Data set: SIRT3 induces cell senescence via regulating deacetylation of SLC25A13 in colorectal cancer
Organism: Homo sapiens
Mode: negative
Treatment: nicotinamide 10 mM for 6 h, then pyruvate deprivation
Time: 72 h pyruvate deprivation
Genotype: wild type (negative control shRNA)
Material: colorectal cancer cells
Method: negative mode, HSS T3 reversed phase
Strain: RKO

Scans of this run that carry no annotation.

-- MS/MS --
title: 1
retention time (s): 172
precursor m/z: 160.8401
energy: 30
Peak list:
59.012[12%]
61.986[3%]
71.012[5%]
73.028[11%]
83.012[3%]
85.028[12%]
87.007[2%]
89.022[4%]
103.918[3%]
113.022[2%]
118.028[3%]
131.033[9%]
143.863[3%]
160.840[100%]

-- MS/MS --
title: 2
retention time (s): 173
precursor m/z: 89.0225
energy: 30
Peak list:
60.991[20%]
71.012[3%]
87.007[1%]
89.023[100%]

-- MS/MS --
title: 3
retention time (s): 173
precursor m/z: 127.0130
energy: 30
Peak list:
82.028[31%]
84.043[11%]
98.096[6%]
127.013[100%]

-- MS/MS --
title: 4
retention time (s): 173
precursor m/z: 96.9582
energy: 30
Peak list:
78.957[100%]
96.958[60%]

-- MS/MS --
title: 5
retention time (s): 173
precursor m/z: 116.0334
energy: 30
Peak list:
73.028[100%]
99.007[11%]

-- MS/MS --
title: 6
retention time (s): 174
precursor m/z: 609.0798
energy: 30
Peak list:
78.957[48%]
80.961[10%]
96.968[14%]
111.018[11%]
158.924[28%]
160.928[11%]
176.934[12%]
272.955[11%]
274.960[15%]
282.037[10%]
385.985[13%]
386.987[19%]
387.990[16%]
609.079[100%]

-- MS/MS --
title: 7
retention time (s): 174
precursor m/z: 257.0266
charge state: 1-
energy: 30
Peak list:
73.028[12%]
99.924[6%]
116.927[4%]
117.017[100%]
201.956[4%]
211.940[5%]
213.956[12%]
244.938[4%]
257.026[5%]

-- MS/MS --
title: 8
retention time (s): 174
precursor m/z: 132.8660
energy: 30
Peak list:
71.012[3%]
92.024[4%]
107.034[17%]
115.002[5%]
115.919[2%]
132.866[100%]

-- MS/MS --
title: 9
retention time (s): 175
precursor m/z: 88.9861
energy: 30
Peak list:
59.012[5%]
60.991[100%]
71.012[16%]
87.007[8%]
88.986[58%]

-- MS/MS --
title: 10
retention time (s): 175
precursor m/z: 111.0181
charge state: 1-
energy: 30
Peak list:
57.022[1%]
67.017[1%]
67.028[1%]
68.013[1%]
68.024[1%]
70.011[1%]
70.014[1%]
75.006[1%]
78.957[1%]
83.012[1%]
111.018[100%]

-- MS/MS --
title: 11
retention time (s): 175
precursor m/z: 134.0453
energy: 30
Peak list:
92.024[100%]
107.034[12%]
134.045[72%]

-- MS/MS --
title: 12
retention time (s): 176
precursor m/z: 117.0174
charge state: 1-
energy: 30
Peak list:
73.028[100%]
99.007[9%]
117.017[24%]

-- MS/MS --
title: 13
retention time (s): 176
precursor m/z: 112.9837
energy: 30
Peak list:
68.994[100%]
69.033[17%]
85.028[11%]
112.984[8%]

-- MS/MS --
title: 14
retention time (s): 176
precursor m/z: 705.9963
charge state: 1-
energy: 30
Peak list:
78.957[6%]
230.854[9%]
248.865[9%]
262.916[7%]
272.864[7%]
344.885[10%]
413.907[36%]
456.913[100%]
457.917[9%]
474.923[49%]
475.933[4%]
488.898[6%]
659.990[46%]
660.996[6%]

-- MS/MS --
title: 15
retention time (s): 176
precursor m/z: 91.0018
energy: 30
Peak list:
60.991[51%]
62.995[53%]
65.013[100%]
71.024[30%]
72.904[33%]

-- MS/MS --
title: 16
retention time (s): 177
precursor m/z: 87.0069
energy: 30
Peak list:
57.286[2%]
59.012[5%]
67.595[2%]
68.112[2%]
87.007[100%]

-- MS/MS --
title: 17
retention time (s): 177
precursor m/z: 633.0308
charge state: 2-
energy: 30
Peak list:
158.924[20%]
272.956[23%]
282.037[23%]
362.003[11%]
384.983[39%]
402.993[14%]
413.906[18%]
456.912[53%]
474.923[27%]
606.072[100%]
607.074[21%]
658.983[50%]
659.989[41%]
660.991[9%]

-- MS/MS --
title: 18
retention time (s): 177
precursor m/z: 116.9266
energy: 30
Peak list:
73.028[100%]
99.007[9%]
116.927[9%]

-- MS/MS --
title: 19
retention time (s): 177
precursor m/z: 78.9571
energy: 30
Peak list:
63.961[3%]
69.122[3%]
78.957[100%]

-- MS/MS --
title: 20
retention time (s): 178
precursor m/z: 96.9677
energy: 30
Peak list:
78.957[100%]
96.968[17%]

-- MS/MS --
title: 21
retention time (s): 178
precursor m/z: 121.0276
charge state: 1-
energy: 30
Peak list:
93.033[1%]
94.028[21%]
108.020[1%]
121.028[100%]

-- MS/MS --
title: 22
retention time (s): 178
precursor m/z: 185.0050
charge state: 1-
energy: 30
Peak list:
73.028[19%]
78.957[16%]
96.968[23%]
117.017[100%]
141.090[18%]

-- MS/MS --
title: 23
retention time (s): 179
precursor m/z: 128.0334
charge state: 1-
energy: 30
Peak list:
82.028[3%]
84.044[1%]
85.028[8%]
101.023[4%]
128.033[100%]

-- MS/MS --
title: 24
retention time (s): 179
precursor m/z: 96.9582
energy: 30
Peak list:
78.957[100%]
96.958[58%]

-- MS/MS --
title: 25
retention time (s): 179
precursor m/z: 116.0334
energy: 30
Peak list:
73.028[100%]
99.007[10%]

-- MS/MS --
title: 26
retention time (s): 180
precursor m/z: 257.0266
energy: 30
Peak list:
73.028[13%]
99.924[6%]
117.017[100%]
211.940[4%]
213.956[10%]
257.026[4%]

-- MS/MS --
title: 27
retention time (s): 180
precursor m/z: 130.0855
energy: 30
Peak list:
61.987[4%]
69.033[8%]
85.064[8%]
86.059[14%]
87.043[80%]
88.038[35%]
112.038[7%]
113.023[9%]
130.085[100%]

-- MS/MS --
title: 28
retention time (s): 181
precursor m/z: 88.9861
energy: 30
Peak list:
60.991[100%]
71.012[16%]
87.007[12%]
88.986[61%]

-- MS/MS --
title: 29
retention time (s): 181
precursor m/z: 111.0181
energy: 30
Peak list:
62.059[1%]
67.017[1%]
67.028[1%]
68.012[1%]
111.018[100%]

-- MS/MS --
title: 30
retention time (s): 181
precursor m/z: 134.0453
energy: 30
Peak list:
92.024[76%]
107.034[18%]
134.045[100%]

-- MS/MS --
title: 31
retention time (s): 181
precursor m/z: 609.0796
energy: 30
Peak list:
78.957[47%]
96.968[14%]
158.924[32%]
160.928[12%]
176.934[11%]
272.956[12%]
274.961[16%]
282.037[12%]
283.040[11%]
284.042[11%]
385.986[13%]
386.987[22%]
387.990[21%]
609.079[100%]

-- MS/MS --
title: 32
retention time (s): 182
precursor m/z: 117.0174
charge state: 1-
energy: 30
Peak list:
73.028[100%]
74.031[5%]
99.007[10%]
117.017[24%]

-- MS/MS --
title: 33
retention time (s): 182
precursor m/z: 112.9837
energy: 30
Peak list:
68.994[100%]
69.033[15%]
71.012[5%]
85.028[15%]
112.984[5%]

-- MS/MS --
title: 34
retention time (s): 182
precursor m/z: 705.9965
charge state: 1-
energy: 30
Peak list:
78.957[8%]
230.854[10%]
248.865[12%]
262.915[6%]
272.865[9%]
344.885[8%]
413.906[35%]
456.912[100%]
457.913[8%]
474.923[46%]
475.933[5%]
488.904[7%]
659.990[45%]
660.992[8%]

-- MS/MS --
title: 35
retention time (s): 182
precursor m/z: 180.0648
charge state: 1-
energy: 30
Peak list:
72.007[20%]
74.023[3%]
92.918[17%]
93.033[15%]
103.918[5%]
106.040[3%]
119.048[30%]
123.944[2%]
136.908[12%]
163.038[61%]
164.041[4%]
180.065[100%]

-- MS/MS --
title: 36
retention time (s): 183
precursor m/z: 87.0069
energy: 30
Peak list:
51.535[2%]
59.390[2%]
64.047[2%]
78.714[2%]
87.007[100%]

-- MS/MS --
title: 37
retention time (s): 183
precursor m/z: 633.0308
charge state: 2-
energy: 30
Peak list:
158.924[24%]
272.956[22%]
282.037[22%]
362.003[11%]
384.983[38%]
402.993[14%]
413.907[23%]
456.912[52%]
474.923[27%]
606.072[100%]
607.075[20%]
658.984[45%]
659.990[40%]
660.992[10%]

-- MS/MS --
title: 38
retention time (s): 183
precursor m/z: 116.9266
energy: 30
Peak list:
73.028[100%]
99.007[10%]
116.927[9%]

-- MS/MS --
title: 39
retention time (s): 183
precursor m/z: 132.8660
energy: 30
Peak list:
71.012[2%]
92.024[4%]
107.034[17%]
115.002[4%]
115.919[2%]
132.866[100%]

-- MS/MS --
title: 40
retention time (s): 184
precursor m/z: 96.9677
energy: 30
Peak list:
78.957[100%]
96.968[19%]

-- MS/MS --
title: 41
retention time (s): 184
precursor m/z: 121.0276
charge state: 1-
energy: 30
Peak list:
66.033[1%]
94.028[19%]
108.020[1%]
121.028[100%]

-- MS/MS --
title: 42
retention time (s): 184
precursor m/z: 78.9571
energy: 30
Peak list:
63.961[3%]
68.440[3%]
78.957[100%]

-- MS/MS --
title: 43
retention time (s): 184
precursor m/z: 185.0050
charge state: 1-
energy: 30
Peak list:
73.028[20%]
78.957[15%]
96.968[22%]
117.017[100%]
141.090[18%]

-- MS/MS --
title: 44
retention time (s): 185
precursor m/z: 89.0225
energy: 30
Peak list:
60.991[20%]
71.012[3%]
87.007[1%]
89.023[100%]

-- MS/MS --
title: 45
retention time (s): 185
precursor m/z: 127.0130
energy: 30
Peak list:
82.028[26%]
83.049[4%]
84.043[9%]
104.853[4%]
127.013[100%]

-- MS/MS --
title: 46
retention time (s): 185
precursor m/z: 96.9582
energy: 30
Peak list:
78.957[100%]
96.958[56%]

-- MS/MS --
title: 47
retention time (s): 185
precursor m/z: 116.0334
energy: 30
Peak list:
73.028[100%]
99.007[10%]

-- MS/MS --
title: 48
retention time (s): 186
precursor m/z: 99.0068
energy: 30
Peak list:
55.017[27%]
71.012[30%]
72.991[13%]
80.961[12%]
99.007[100%]

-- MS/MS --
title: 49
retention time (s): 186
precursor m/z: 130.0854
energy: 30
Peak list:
69.033[4%]
85.064[6%]
86.059[7%]
87.043[49%]
88.039[100%]
89.042[5%]
113.023[4%]
130.085[92%]

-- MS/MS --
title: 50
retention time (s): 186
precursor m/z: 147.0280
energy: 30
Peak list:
57.033[15%]
59.012[6%]
61.987[82%]
85.028[54%]
87.007[100%]
87.923[15%]
102.947[37%]
103.038[7%]
123.945[6%]
129.018[8%]
147.028[55%]

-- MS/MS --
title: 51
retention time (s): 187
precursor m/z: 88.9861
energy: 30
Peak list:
60.991[100%]
71.012[18%]
87.007[15%]
88.986[61%]

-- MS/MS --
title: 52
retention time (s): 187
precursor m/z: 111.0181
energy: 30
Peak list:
67.017[1%]
67.028[1%]
68.012[1%]
70.014[1%]
70.028[1%]
78.957[1%]
83.012[1%]
111.018[100%]

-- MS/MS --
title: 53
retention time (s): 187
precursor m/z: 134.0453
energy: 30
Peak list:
92.024[54%]
107.034[16%]
134.045[100%]

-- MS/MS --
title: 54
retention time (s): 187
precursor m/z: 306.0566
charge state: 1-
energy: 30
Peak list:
61.987[100%]
78.957[4%]
92.927[6%]
128.034[5%]
143.045[7%]
195.005[5%]

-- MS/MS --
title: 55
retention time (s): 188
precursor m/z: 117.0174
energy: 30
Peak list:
73.028[100%]
74.031[4%]
99.007[12%]
117.017[27%]

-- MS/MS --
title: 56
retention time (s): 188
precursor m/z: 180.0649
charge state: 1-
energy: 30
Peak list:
72.007[17%]
74.023[3%]
92.918[12%]
93.033[13%]
103.918[3%]
119.048[26%]
136.908[9%]
163.038[58%]
164.042[5%]
180.065[100%]

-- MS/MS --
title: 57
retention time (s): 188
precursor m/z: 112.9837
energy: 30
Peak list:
68.994[100%]
69.033[17%]
85.028[16%]
112.984[6%]

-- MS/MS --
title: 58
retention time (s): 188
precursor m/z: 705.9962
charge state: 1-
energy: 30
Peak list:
230.853[11%]
248.864[11%]
262.915[7%]
272.865[8%]
302.874[6%]
344.884[9%]
413.907[33%]
438.903[5%]
456.912[100%]
457.917[9%]
474.923[51%]
488.901[7%]
659.991[43%]
660.990[7%]

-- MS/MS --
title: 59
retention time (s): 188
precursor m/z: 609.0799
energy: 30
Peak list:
78.957[50%]
96.968[15%]
158.924[31%]
160.928[15%]
176.934[11%]
272.956[12%]
274.960[17%]
282.038[10%]
284.042[13%]
384.983[10%]
385.987[12%]
386.988[20%]
387.990[19%]
609.080[100%]

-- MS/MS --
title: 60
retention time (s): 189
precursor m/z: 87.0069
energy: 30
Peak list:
55.410[2%]
59.012[3%]
62.664[2%]
87.007[100%]

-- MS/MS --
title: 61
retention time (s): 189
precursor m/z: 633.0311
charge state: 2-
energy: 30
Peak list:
158.924[20%]
176.934[9%]
272.956[22%]
282.037[21%]
362.003[12%]
384.983[40%]
402.993[13%]
413.907[20%]
456.913[55%]
474.923[28%]
606.072[100%]
607.075[21%]
658.984[44%]
659.990[41%]

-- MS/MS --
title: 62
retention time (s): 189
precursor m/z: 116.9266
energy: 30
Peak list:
73.028[100%]
99.007[11%]
116.927[25%]

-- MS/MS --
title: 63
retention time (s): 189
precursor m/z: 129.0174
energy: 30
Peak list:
85.028[9%]
88.039[100%]
129.017[6%]

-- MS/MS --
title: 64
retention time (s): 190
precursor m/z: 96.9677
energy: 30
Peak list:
78.957[100%]
96.968[19%]

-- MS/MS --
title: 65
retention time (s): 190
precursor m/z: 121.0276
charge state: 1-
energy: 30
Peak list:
61.986[1%]
66.033[1%]
94.028[19%]
108.020[1%]
121.028[100%]

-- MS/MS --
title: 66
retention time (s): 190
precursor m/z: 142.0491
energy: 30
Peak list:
56.990[6%]
59.012[6%]
99.043[9%]
114.054[7%]
142.049[100%]

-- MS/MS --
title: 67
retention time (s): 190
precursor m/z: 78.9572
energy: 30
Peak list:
63.961[2%]
78.957[100%]

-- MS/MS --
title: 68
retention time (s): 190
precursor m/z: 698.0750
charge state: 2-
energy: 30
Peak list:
158.924[8%]
272.956[10%]
282.037[13%]
362.004[6%]
384.983[17%]
402.993[7%]
415.921[8%]
456.912[18%]
458.914[8%]
474.922[8%]
606.072[66%]
607.074[14%]
658.983[100%]
659.987[33%]

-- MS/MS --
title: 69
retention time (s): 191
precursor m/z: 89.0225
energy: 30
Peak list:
60.991[23%]
71.012[3%]
87.007[1%]
89.023[100%]

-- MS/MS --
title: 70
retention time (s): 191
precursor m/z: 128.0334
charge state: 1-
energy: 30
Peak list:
82.028[2%]
85.028[10%]
101.022[2%]
128.033[100%]

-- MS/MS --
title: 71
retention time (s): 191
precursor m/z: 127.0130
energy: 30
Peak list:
82.028[27%]
84.044[5%]
86.023[7%]
127.013[100%]

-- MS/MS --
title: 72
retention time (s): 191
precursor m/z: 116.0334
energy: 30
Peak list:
73.028[100%]
99.007[11%]
99.924[6%]

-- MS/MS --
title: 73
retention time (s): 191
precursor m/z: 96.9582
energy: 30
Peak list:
78.957[100%]
96.958[51%]

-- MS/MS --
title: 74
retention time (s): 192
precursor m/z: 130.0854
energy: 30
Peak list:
87.043[19%]
88.039[100%]
130.085[49%]

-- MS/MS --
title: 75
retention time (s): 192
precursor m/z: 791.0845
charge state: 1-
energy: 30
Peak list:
78.957[5%]
230.854[8%]
248.865[9%]
262.915[9%]
272.865[8%]
344.886[7%]
413.907[31%]
456.912[100%]
457.914[5%]
474.923[45%]
488.904[9%]
658.985[6%]
659.990[75%]
660.993[6%]

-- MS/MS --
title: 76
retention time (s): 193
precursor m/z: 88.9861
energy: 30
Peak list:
60.991[100%]
71.012[18%]
87.007[5%]
88.986[67%]

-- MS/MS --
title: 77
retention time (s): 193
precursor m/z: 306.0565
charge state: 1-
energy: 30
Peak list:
61.987[100%]

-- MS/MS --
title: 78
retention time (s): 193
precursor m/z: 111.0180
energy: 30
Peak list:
67.017[1%]
67.028[1%]
68.012[1%]
70.014[1%]
80.903[1%]
104.103[1%]
111.018[100%]

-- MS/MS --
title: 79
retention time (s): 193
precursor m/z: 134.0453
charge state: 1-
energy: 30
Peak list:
92.024[43%]
107.034[16%]
134.045[100%]

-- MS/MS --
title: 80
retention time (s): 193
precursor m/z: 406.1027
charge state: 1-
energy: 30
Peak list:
87.923[45%]
103.918[100%]
123.945[17%]
128.885[7%]
146.959[10%]
151.940[11%]
174.954[18%]
217.002[11%]

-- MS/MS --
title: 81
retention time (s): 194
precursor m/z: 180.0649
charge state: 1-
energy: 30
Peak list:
72.007[16%]
92.918[7%]
93.033[14%]
119.048[27%]
136.908[6%]
163.038[59%]
164.041[4%]
180.065[100%]

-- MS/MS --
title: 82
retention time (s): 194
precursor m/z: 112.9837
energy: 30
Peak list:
68.994[100%]
69.033[17%]
85.028[15%]
112.984[6%]

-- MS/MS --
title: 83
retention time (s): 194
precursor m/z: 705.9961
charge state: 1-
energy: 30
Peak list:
78.957[6%]
230.853[10%]
248.864[7%]
262.915[7%]
272.864[9%]
344.885[9%]
395.896[6%]
413.907[35%]
456.912[100%]
457.916[8%]
474.922[47%]
488.900[8%]
659.991[47%]
660.989[10%]

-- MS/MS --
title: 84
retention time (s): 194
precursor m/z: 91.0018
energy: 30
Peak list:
53.029[43%]
60.991[56%]
62.995[100%]
65.012[67%]
82.939[37%]

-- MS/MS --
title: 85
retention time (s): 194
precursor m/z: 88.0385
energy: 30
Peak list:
60.991[100%]
71.012[12%]
88.039[10%]

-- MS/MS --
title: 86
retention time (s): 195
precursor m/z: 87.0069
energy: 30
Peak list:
65.195[2%]
68.431[6%]
68.434[11%]
87.007[100%]

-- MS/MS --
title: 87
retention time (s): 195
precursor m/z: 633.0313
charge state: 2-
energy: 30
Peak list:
158.924[23%]
272.956[24%]
282.037[22%]
362.003[12%]
384.983[39%]
402.994[14%]
413.907[23%]
456.912[58%]
458.913[10%]
474.923[28%]
606.072[100%]
607.074[18%]
658.983[38%]
659.990[41%]

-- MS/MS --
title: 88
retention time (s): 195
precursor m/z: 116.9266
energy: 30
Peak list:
73.028[100%]
99.007[10%]
99.924[12%]
116.927[89%]

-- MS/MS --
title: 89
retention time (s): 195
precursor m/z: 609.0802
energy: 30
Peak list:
78.957[51%]
96.968[16%]
158.924[31%]
160.928[10%]
176.935[10%]
272.956[14%]
274.960[18%]
282.038[10%]
283.041[12%]
285.044[9%]
385.987[12%]
386.988[20%]
387.991[20%]
609.079[100%]

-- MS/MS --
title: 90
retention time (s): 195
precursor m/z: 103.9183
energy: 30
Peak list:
59.012[6%]
71.029[1%]
72.007[1%]
72.991[12%]
74.023[1%]
75.007[10%]
82.033[1%]
87.923[1%]
93.095[1%]
103.918[100%]

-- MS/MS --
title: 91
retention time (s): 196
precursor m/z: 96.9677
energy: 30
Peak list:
78.957[100%]
96.968[18%]
